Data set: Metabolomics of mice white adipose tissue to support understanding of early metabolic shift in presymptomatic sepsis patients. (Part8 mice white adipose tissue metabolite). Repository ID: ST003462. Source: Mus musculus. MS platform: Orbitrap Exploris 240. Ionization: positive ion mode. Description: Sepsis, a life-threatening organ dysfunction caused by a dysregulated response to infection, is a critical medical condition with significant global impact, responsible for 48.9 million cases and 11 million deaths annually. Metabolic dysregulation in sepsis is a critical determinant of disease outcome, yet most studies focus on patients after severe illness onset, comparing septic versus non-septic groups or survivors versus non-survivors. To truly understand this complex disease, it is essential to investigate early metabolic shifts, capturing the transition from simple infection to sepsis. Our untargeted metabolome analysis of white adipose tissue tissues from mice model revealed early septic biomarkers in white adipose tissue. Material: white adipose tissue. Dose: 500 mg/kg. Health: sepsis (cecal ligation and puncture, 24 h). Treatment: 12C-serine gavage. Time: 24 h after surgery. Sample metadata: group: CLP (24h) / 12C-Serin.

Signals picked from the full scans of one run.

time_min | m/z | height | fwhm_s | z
12.33 | 431.777 | 6.9e4 | 4 | -
12.33 | 154.123 | 6.4e4 | 12 | -
12.33 | 522.752 | 5.7e4 | 8 | -
12.34 | 526.431 | 2.7e5 | 7 | 1
12.34 | 297.242 | 7.4e4 | 33 | -
12.34 | 244.227 | 7.4e4 | 31 | -
12.34 | 287.258 | 7.1e4 | 7 | -
12.34 | 670.233 | 6.4e4 | 9 | -
12.34 | 230.890 | 6.0e4 | 5 | -
12.35 | 225.148 | 9.0e4 | 202 | -
12.35 | 760.463 | 6.4e4 | 17 | -
12.35 | 422.311 | 6.1e4 | 7 | -
12.35 | 423.275 | 6.0e4 | 7 | -
12.36 | 479.371 | 3.3e5 | 32 | 1
12.36 | 565.855 | 7.3e4 | 9 | -
12.36 | 469.296 | 7.3e4 | 14 | -
12.36 | 174.962 | 7.0e4 | 22 | -
12.36 | 267.268 | 6.5e4 | 7 | -
12.36 | 168.102 | 6.4e4 | 9 | -
12.36 | 336.326 | 6.1e4 | 5 | -
12.36 | 532.710 | 6.0e4 | 8 | -
12.37 | 119.086 | 7.7e4 | 34 | -
12.37 | 599.456 | 7.0e4 | 8 | -
12.39 | 482.405 | 2.4e5 | 10 | 1
12.39 | 348.311 | 7.3e4 | 9 | -
12.39 | 448.350 | 5.9e4 | 9 | -
12.40 | 93.070 | 6.2e4 | 24 | -
12.42 | 289.274 | 3.2e5 | 7 | -
12.42 | 598.452 | 2.0e5 | 9 | -
12.42 | 385.379 | 1.8e5 | 9 | -
12.42 | 517.778 | 1.0e5 | 128 | -
12.42 | 306.300 | 8.1e4 | 11 | -
12.42 | 573.358 | 7.4e4 | 6 | -
12.42 | 331.889 | 7.2e4 | 20 | -
12.42 | 106.086 | 6.0e4 | 4 | -
12.42 | 256.300 | 5.7e4 | 5 | -
12.43 | 438.379 | 2.6e5 | 9 | -
12.43 | 369.240 | 1.8e5 | 6 | -
12.43 | 535.335 | 8.5e4 | 37 | -
12.43 | 239.237 | 7.9e4 | 5 | -
12.43 | 564.359 | 7.2e4 | 86 | -
12.43 | 245.051 | 6.7e4 | 12 | -
12.43 | 88.022 | 6.4e4 | 16 | -
12.44 | 394.353 | 1.9e5 | 9 | -
12.44 | 372.893 | 1.2e5 | 221 | -
12.44 | 150.113 | 6.7e4 | 28 | -
12.44 | 160.982 | 5.8e4 | 8 | -
12.45 | 439.379 | 2.4e5 | 27 | 1
12.45 | 554.428 | 1.8e5 | 9 | -
12.45 | 377.326 | 1.3e5 | 7 | -
12.45 | 113.096 | 6.9e4 | 41 | -
12.46 | 427.303 | 2.9e5 | 7 | 1
12.46 | 350.327 | 2.0e5 | 8 | -
12.46 | 387.310 | 1.3e5 | 5 | -
12.46 | 305.247 | 8.6e4 | 7 | -
12.46 | 804.488 | 6.2e4 | 10 | -
12.46 | 311.294 | 6.0e4 | 5 | -
12.46 | 595.372 | 5.7e4 | 8 | -
12.47 | 333.300 | 2.7e5 | 11 | -
12.47 | 99.080 | 9.0e4 | 106 | -
12.47 | 163.075 | 8.4e4 | 52 | -
12.47 | 543.842 | 7.7e4 | 41 | -
12.47 | 469.329 | 6.8e4 | 5 | -
12.47 | 187.096 | 6.7e4 | 17 | -
12.47 | 433.332 | 6.6e4 | 9 | -
12.47 | 380.337 | 6.5e4 | 9 | -
12.48 | 348.275 | 2.0e5 | 7 | -
12.48 | 518.812 | 8.1e4 | 26 | -
12.48 | 193.970 | 8.1e4 | 101 | -
12.49 | 365.303 | 6.9e4 | 7 | -
12.49 | 440.268 | 6.7e4 | 10 | -
12.49 | 153.127 | 6.6e4 | 10 | -
12.49 | 555.430 | 6.1e4 | 5 | -
12.49 | 309.936 | 6.1e4 | 7 | -
12.50 | 136.990 | 6.9e4 | 9 | -
12.50 | 192.008 | 6.3e4 | 14 | -
12.52 | 135.102 | 6.3e4 | 7 | -
12.52 | 628.381 | 5.9e4 | 3 | -
12.52 | 452.395 | 5.8e4 | 7 | -
12.54 | 199.133 | 7.5e4 | 53 | -
12.54 | 587.868 | 7.1e4 | 12 | -
12.54 | 257.248 | 6.7e4 | 15 | -
12.54 | 185.154 | 6.7e4 | 41 | -
12.54 | 397.272 | 5.7e4 | 8 | -
12.55 | 230.890 | 6.8e4 | 36 | -
12.55 | 361.222 | 6.7e4 | 16 | -
12.55 | 288.290 | 5.8e4 | 14 | -
12.56 | 760.580 | 9.1e4 | 14 | -
12.56 | 85.101 | 8.1e4 | 33 | -
12.56 | 649.303 | 7.9e4 | 58 | -
12.56 | 297.083 | 7.7e4 | 5 | -
12.56 | 184.133 | 6.6e4 | 45 | -
12.56 | 522.753 | 6.2e4 | 13 | -
12.56 | 215.164 | 6.1e4 | 7 | -
12.56 | 319.284 | 6.1e4 | 19 | -
12.56 | 533.340 | 6.1e4 | 6 | -
12.57 | 246.178 | 8.0e4 | 47 | -
12.57 | 237.185 | 7.9e4 | 39 | -
12.57 | 285.206 | 7.0e4 | 10 | -
12.57 | 315.134 | 7.0e4 | 3 | -
